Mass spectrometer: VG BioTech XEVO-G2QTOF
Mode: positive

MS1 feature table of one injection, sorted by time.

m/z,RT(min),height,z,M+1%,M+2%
354.920,0.77,9.2e2,-,-,-
527.892,0.77,6.2e2,-,-,-
613.880,0.77,6.2e2,-,-,-
643.877,0.77,1.5e3,-,-,-
220.982,0.77,1.4e3,-,-,-
82.537,0.77,1.3e3,-,-,-
584.885,0.77,1.2e3,-,-,-
157.014,0.77,7.5e2,-,-,-
297.946,0.77,6.2e2,-,-,-
614.890,0.77,5.7e2,-,-,-
582.873,0.77,5.0e2,-,-,-
296.941,0.77,1.3e3,-,-,-
611.893,0.77,1.2e3,-,-,-
413.923,0.77,6.9e2,-,-,-
100.024,0.77,4.9e2,-,-,-
754.849,0.77,4.8e2,2,64,-
496.896,0.78,7.9e2,-,-,-
227.991,0.78,6.0e2,-,-,-
198.937,0.78,5.1e2,-,-,-
755.881,0.78,4.9e2,-,-,-
526.890,0.78,1.0e3,-,-,-
753.867,0.78,6.2e2,2,47,-
696.871,0.78,4.9e2,-,-,-
411.918,0.78,1.3e3,-,-,-
452.896,0.78,1.1e3,-,-,-
611.882,0.78,8.4e2,-,-,-
754.875,0.78,6.1e2,-,-,-
453.899,0.78,5.5e2,-,-,-
469.912,0.78,5.3e2,-,-,-
160.994,0.78,5.1e2,-,-,-
526.915,0.78,7.3e2,-,-,-
613.904,0.78,7.0e2,-,-,-
613.887,0.78,9.1e2,-,-,-
228.971,0.78,7.0e2,-,-,-
610.872,0.78,5.6e2,-,-,-
450.903,0.79,9.3e2,-,-,-
133.996,0.79,6.7e2,-,-,-
528.895,0.79,4.6e2,-,-,-
234.181,0.79,1.4e3,-,-,-
146.165,0.79,1.3e3,-,-,-
129.137,0.79,4.7e2,-,-,-
352.885,0.80,1.4e3,-,-,-
145.169,0.80,8.3e2,-,-,-
434.845,0.80,1.3e3,-,-,-
323.862,0.80,9.1e2,-,-,-
436.867,0.80,8.0e2,1,22,-
436.849,0.80,7.1e2,-,-,-
602.773,0.80,1.0e3,-,-,-
854.649,0.80,4.8e2,-,-,-
572.745,0.80,1.2e3,1,22,59
294.847,0.80,5.3e2,-,-,-
492.785,0.80,4.7e2,-,-,-
740.672,0.81,1.2e3,-,-,-
742.684,0.81,5.2e2,-,-,-
656.711,0.81,1.4e3,-,-,-
406.822,0.81,1.2e3,-,-,-
658.712,0.81,8.1e2,1,19,38
910.599,0.81,6.1e2,-,-,-
572.753,0.81,1.0e3,-,-,-
189.159,0.81,9.0e2,-,-,-
658.698,0.81,7.4e2,-,-,-
908.586,0.81,5.4e2,-,-,-
992.546,0.81,4.7e2,-,-,-
1046.507,0.81,7.1e2,-,-,-
1216.413,0.81,6.8e2,-,-,-
545.735,0.81,5.2e2,-,-,-
488.774,0.82,7.5e2,-,-,-
294.844,0.82,1.3e3,-,-,-
880.564,0.82,1.2e3,-,-,-
1132.453,0.82,8.9e2,-,-,-
1130.477,0.82,6.6e2,1,80,73
210.883,0.82,6.3e2,-,-,-
376.802,0.82,5.9e2,-,-,-
921.557,0.82,5.8e2,-,-,-
879.590,0.82,4.7e2,-,-,-
1259.390,0.82,4.6e2,-,-,-
794.620,0.82,1.6e3,-,-,-
710.668,0.82,1.1e3,-,-,-
1300.384,0.82,6.0e2,-,-,-
796.632,0.82,5.3e2,-,-,-
1047.500,0.82,9.6e2,1,97,-
794.603,0.82,9.0e2,-,-,-
1007.519,0.82,6.1e2,-,-,-
1005.517,0.82,5.8e2,-,-,-
1174.447,0.82,5.6e2,-,-,-
964.519,0.82,7.9e2,1,73,-
462.756,0.82,5.8e2,-,-,-
459.766,0.82,5.8e2,-,-,-
712.675,0.82,5.4e2,-,-,-
1215.422,0.82,5.0e2,-,-,-
1090.458,0.82,4.9e2,-,-,-
1047.476,0.82,4.8e2,-,-,-
878.576,0.83,1.5e3,-,-,-
462.767,0.83,1.1e3,-,-,-
1050.493,0.83,6.9e2,-,-,-
376.813,0.83,6.3e2,-,-,-
632.650,0.83,4.9e2,-,-,-
1175.425,0.83,4.8e2,1,93,-
962.540,0.83,1.2e3,-,-,-
712.654,0.83,1.1e3,-,-,-
1048.492,0.83,9.5e2,-,-,-
796.609,0.83,9.4e2,-,-,-
882.562,0.83,5.8e2,-,-,-
1134.457,0.83,4.9e2,-,-,-
1220.388,0.83,4.7e2,1,38,-
716.615,0.83,9.8e2,-,-,-
712.647,0.83,9.7e2,-,-,-
634.651,0.83,4.7e2,-,-,-
880.591,0.83,9.6e2,-,-,-
794.629,0.83,9.0e2,-,-,-
464.722,0.83,8.6e2,-,-,-
718.618,0.83,6.9e2,-,-,-
632.666,0.83,6.3e2,-,-,-
1136.438,0.83,4.6e2,-,-,-
296.804,0.84,1.5e3,-,-,-
716.604,0.84,7.8e2,-,-,-
382.762,0.84,7.5e2,-,-,-
601.770,0.84,6.7e2,-,-,-
517.803,0.84,5.7e2,-,-,-
634.639,0.84,5.4e2,-,-,-
532.704,0.84,9.0e2,-,-,-
632.644,0.84,7.9e2,-,-,-
464.732,0.84,6.7e2,-,-,-
382.757,0.84,6.5e2,-,-,-
280.820,0.84,1.4e3,-,-,-
349.886,0.84,1.2e3,-,-,-
534.699,0.84,9.6e2,-,-,-
265.922,0.84,7.2e2,-,-,-
548.680,0.84,5.5e2,-,-,-
390.910,0.84,1.1e3,-,-,-
331.874,0.84,8.4e2,-,-,-
183.961,0.84,7.6e2,-,-,-
211.083,0.84,5.0e2,-,-,-
280.816,0.84,1.5e3,-,-,-
236.080,0.84,1.2e3,-,-,-
247.913,0.84,1.4e3,-,-,-
282.816,0.84,1.1e3,-,-,-
465.041,0.84,9.9e2,-,-,-
208.972,0.85,1.4e3,-,-,-
214.841,0.85,1.5e3,-,-,-
249.041,0.85,4.8e2,-,-,-
209.957,0.85,1.6e3,-,-,-
176.090,0.85,7.4e2,-,-,-
114.892,0.85,7.2e2,-,-,-
222.029,0.85,6.4e2,-,-,-
160.096,0.85,6.4e2,-,-,-
167.021,0.85,8.9e2,-,-,-
198.122,0.85,7.6e2,-,-,-
176.094,0.85,5.4e2,-,-,-
175.119,0.86,7.6e2,-,-,-
116.034,0.86,6.3e2,-,-,-
106.049,0.86,6.3e2,-,-,-
557.113,0.86,5.3e2,-,-,-
348.767,0.86,6.9e2,-,-,-
309.059,0.86,1.5e3,-,-,-
223.972,0.86,1.0e3,-,-,-
109.028,0.86,1.6e3,-,-,-
184.073,0.86,1.4e3,-,-,-
279.047,0.86,1.4e3,-,-,-
176.091,0.86,5.6e2,-,-,-
517.003,0.86,4.7e2,-,-,-
163.059,0.87,6.4e2,-,-,-
373.033,0.87,6.0e2,-,-,-
120.065,0.87,1.3e3,-,-,-
357.019,0.87,9.1e2,-,-,-
181.070,0.87,1.3e3,-,-,-
186.015,0.87,8.3e2,-,-,-
258.145,0.87,6.5e2,1,19,-
81.033,0.87,8.3e2,-,-,-
258.142,0.87,7.8e2,-,-,-
98.059,0.87,6.6e2,-,-,-
490.176,0.88,4.9e2,1,42,-
258.110,0.88,1.2e3,-,-,-
357.027,0.88,1.2e3,-,-,-
490.182,0.88,6.4e2,1,32,-
162.112,0.88,1.4e3,-,-,-
222.019,0.88,7.6e2,-,-,-
115.086,0.88,1.1e3,-,-,-
132.113,0.88,5.4e2,-,-,-
134.081,0.88,9.2e2,1,7,-
116.070,0.88,8.2e2,-,-,-
159.076,0.88,7.2e2,-,-,-
285.010,0.88,5.3e2,-,-,-
159.072,0.89,4.8e2,-,-,-
85.028,0.89,6.5e2,-,-,-
394.982,0.90,4.7e2,-,-,-
109.024,0.90,5.3e2,-,-,-
249.037,0.90,1.5e3,-,-,-
149.044,0.91,5.4e2,-,-,-
163.061,0.91,5.4e2,-,-,-
302.027,0.92,1.1e3,-,-,-
98.984,0.92,8.8e2,-,-,-
153.075,0.92,1.0e3,-,-,-
173.019,0.92,6.9e2,-,-,-
354.090,0.92,5.8e2,-,-,-
225.016,0.92,5.1e2,-,-,-
476.161,0.93,7.9e2,-,-,-
161.093,0.93,6.1e2,-,-,-
175.061,0.93,5.4e2,-,-,-
384.081,0.93,6.5e2,-,-,-
